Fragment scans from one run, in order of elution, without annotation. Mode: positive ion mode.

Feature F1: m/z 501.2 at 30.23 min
483.2,999  482.2,856  465.3,697  415.1,699  385.1,987
325.1,645  311.1,605  295.1,619  255.0,977  209.0,786

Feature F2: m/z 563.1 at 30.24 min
545.2,523  489.3,598  403.2,583  341.1,999  329.1,531
297.1,454  285.2,514  267.1,458  255.1,459  209.0,564

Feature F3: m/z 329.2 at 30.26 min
297.2,56  254.9,399  238.4,100  237.9,999  237.1,336
235.5,82  235.1,866  197.1,350  155.1,337  123.2,162

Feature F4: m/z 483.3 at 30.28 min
465.1,365  407.7,103  407.2,999  393.7,45  393.3,510
292.5,82  292.1,787  263.2,107  219.5,78  219.1,656

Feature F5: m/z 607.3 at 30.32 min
589.3,665  533.3,998  477.2,999  401.2,640  325.2,825
271.2,676  269.1,794  255.0,597  237.0,673  197.0,681

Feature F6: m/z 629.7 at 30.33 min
489.1,510  483.3,435  441.2,466  439.1,493  367.2,506
357.1,777  355.1,999  349.2,610  251.0,694  179.0,415

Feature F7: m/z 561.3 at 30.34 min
543.2,519  487.2,514  467.4,491  439.3,501  285.1,553
283.0,466  281.0,472  271.2,999  223.1,809  209.0,806

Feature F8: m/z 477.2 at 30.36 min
443.6,110  443.2,999  403.7,49  403.3,623  343.2,253
342.2,267  329.6,85  329.2,797  254.4,40  254.1,468

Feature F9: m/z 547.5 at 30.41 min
473.3,999  371.2,415  355.2,532  329.1,549  325.1,435
293.3,451  283.1,443  267.0,397  255.1,875  211.1,417

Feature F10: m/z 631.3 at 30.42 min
599.3,823  457.3,670  427.1,651  397.2,959  329.1,999
283.0,749  279.0,705  251.1,903  223.1,729  181.0,740

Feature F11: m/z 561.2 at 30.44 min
487.2,567  371.2,648  339.2,992  313.2,615  297.1,546
283.1,735  281.1,999  269.1,557  195.0,585  181.0,611

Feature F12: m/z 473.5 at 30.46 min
398.3,551  342.1,999  339.2,205  312.1,423  308.2,428
237.1,245  224.8,381  209.9,527  208.9,260  197.1,230

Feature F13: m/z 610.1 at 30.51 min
591.3,330  575.3,330  535.3,857  403.2,850  401.1,319
329.2,521  326.1,397  255.0,999  239.2,341  215.0,320

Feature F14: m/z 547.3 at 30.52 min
528.3,922  387.2,922  355.2,920  339.2,919  283.1,665
267.1,719  255.2,710  253.0,999  251.1,722  211.1,548

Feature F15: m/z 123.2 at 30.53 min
123.6,190  123.3,999  122.3,283

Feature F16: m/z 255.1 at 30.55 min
223.1,168  195.3,103  194.9,999  180.9,499  122.2,400

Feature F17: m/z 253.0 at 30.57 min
235.1,859  221.4,89  221.1,999  182.7,751

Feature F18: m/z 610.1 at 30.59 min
575.4,541  535.2,945  403.1,999  363.3,404  343.1,399
329.2,480  301.1,413  267.1,431  255.1,787  253.1,400

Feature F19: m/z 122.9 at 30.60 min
123.3,999  121.3,12

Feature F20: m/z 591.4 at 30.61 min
517.2,547  461.2,459  357.2,504  329.2,999  295.1,410
283.1,545  255.2,645  251.1,410  211.0,446  181.0,414

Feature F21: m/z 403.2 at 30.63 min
371.1,79  271.4,100  271.0,999  269.1,172  255.1,55
233.0,48  197.1,283  195.2,186  164.9,168  123.1,71

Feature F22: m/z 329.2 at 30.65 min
295.2,223  268.1,423  255.1,543  198.5,113  198.1,972
196.9,496  181.4,84  181.0,759  137.5,101  137.1,999

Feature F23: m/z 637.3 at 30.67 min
619.3,999  563.3,640  459.2,293  403.2,407  343.1,490
267.0,343  255.1,489  251.0,303  211.2,310  197.0,323

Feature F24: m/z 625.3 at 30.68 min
607.2,605  551.3,999  477.2,654  417.2,573  345.1,584
329.2,645  269.1,630  255.1,921  211.1,948  197.1,655

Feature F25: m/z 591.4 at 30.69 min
503.4,298  383.2,321  325.1,303  311.2,430  295.1,421
267.1,367  255.1,999  197.1,495  185.1,282  179.0,362

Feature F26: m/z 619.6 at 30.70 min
601.3,310  555.4,491  529.6,543  479.2,150  477.6,123
477.2,999  447.2,310  327.3,156  283.1,442  231.1,509

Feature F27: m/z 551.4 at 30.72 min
517.4,97  517.2,346  497.3,413  477.3,260  417.2,285
285.0,389  207.2,161  195.5,122  195.1,999  180.9,232

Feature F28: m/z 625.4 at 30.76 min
589.3,633  551.3,521  474.9,483  419.2,999  379.0,605
345.2,684  295.1,445  285.1,864  255.0,493  235.1,509

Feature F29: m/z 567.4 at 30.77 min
507.2,343  493.3,999  419.4,254  345.2,334  323.1,313
294.2,318  285.2,288  271.1,839  237.1,291  197.0,393

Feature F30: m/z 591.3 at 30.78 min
427.2,672  357.2,560  343.1,724  329.1,788  311.2,597
283.1,622  271.1,999  255.2,692  251.0,658  211.1,571

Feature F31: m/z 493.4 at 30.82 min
443.1,132  404.2,464  315.2,133  311.1,169  285.0,634
271.3,901  213.1,999  211.1,616  197.1,400  194.9,129

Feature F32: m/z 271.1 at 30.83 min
179.1,477  137.5,104  137.2,999

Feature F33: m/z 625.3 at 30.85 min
551.2,999  477.2,296  406.9,198  403.2,299  345.1,235
337.1,215  286.1,211  271.1,299  255.1,238  212.0,277

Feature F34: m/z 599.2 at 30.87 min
525.3,807  411.1,775  349.0,538  339.1,486  337.2,529
311.1,592  295.1,716  267.1,507  251.0,999  237.0,798

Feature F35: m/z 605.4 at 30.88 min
537.3,658  385.2,663  383.2,674  345.2,787  325.2,999
313.2,749  311.1,948  271.0,819  267.1,930  197.1,621

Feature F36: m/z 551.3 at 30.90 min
477.2,694  359.2,440  344.9,365  344.2,784  343.2,380
284.9,888  269.1,731  255.1,999  237.1,265  230.9,460

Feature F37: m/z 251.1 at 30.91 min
233.6,82  233.2,999  193.0,92

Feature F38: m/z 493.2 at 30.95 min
475.2,806  457.2,499  419.6,354  419.2,999  405.2,454
345.1,630  287.0,416  271.1,728  211.1,361  197.0,409

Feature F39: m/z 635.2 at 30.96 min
617.2,999  553.2,704  429.2,662  345.1,819  341.1,541
329.1,587  285.0,793  225.1,620  213.0,488  209.0,529

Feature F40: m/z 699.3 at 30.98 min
625.3,865  553.2,842  491.2,999  477.2,744  437.2,771
343.0,746  329.2,674  285.1,659  271.0,791  251.1,695

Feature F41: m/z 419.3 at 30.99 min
387.2,206  345.2,490  327.0,565  284.8,508  270.9,226
251.1,195  237.3,533  197.6,119  197.2,999  123.1,563

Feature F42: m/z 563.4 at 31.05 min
545.2,807  529.2,999  489.1,982  358.0,632  357.0,793
283.2,898  281.1,773  269.1,620  209.0,607  197.0,729

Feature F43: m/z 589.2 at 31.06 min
501.2,496  397.1,476  381.1,672  367.2,999  329.0,584
327.1,510  325.2,714  309.2,466  269.1,542  255.2,492

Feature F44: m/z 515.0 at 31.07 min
497.3,826  441.2,828  385.2,750  383.1,524  295.1,701
281.2,547  267.1,999  253.0,774  209.1,563  179.0,660

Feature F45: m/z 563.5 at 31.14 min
545.3,907  544.4,537  527.2,501  357.1,878  341.2,838
283.1,538  255.2,999  253.0,504  209.1,549  197.1,673

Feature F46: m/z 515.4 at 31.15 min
497.3,831  479.3,577  456.0,482  441.2,679  367.3,545
341.2,521  311.1,999  295.2,586  267.1,804  181.1,599

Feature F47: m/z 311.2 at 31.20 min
294.3,55  293.9,566  253.1,145  239.1,204  223.5,126
223.1,999  165.4,60  165.1,648

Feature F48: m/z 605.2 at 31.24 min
587.2,550  545.2,418  399.1,400  345.1,783  341.2,513
329.2,482  325.2,473  271.1,674  267.1,999  195.1,419

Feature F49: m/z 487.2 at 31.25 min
433.3,541  413.0,586  357.1,490  339.1,663  297.1,715
267.1,989  225.1,559  223.1,999  221.1,499  209.1,602

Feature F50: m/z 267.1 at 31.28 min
209.4,110  209.0,999  195.6,49  195.2,412  123.2,77

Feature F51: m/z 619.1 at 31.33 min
585.3,511  531.3,625  529.2,545  413.2,716  383.2,999
371.1,748  357.1,609  325.1,795  280.9,843  271.0,507

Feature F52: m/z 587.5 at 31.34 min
570.3,541  555.5,999  500.2,572  367.1,434  327.2,511
296.4,578  295.2,659  253.2,522  251.1,438  221.0,442

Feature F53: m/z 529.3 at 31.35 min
425.2,543  357.2,744  325.2,604  309.0,999  283.0,587
267.0,944  255.0,539  221.1,654  193.1,657  181.0,556

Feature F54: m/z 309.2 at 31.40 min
291.5,102  291.1,872  251.4,153  251.1,759  250.3,65
249.9,514  249.5,120  249.1,999  206.9,439  164.8,355

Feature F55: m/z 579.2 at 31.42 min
545.3,406  543.2,531  505.1,405  405.3,359  357.1,590
325.1,425  297.1,827  283.1,999  271.0,519  209.0,338

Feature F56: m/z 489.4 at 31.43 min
471.3,346  415.2,322  341.0,754  329.2,404  297.1,440
283.1,702  271.1,320  255.1,616  209.1,999  197.0,481

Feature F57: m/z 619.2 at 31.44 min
447.3,551  429.1,807  381.1,722  370.2,584  369.2,611
339.2,866  325.2,530  251.1,714  223.0,844  197.2,999

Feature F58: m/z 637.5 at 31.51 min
619.3,847  479.2,478  429.2,574  415.1,464  379.2,466
373.2,454  359.3,456  357.2,999  213.3,505  195.4,472

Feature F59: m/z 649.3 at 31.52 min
649.3,480  617.4,449  517.3,548  485.3,549  443.4,584
371.1,483  327.1,999  325.1,483  255.1,674  253.0,672

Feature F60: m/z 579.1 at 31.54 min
561.3,722  505.2,999  504.2,423  487.2,394  419.1,394
357.2,880  297.1,511  283.0,516  271.1,380  209.0,431

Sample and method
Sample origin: Heteropterys umbellata
Mass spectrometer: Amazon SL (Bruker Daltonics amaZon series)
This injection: setting: Sao , Brazil; material: leaves; extract: ethanol-water (4:1); method: LC-MS/MS positive ESI, C18, ion trap
Study: Heteropterys umbellata (Malpighiaceae) plant extracts
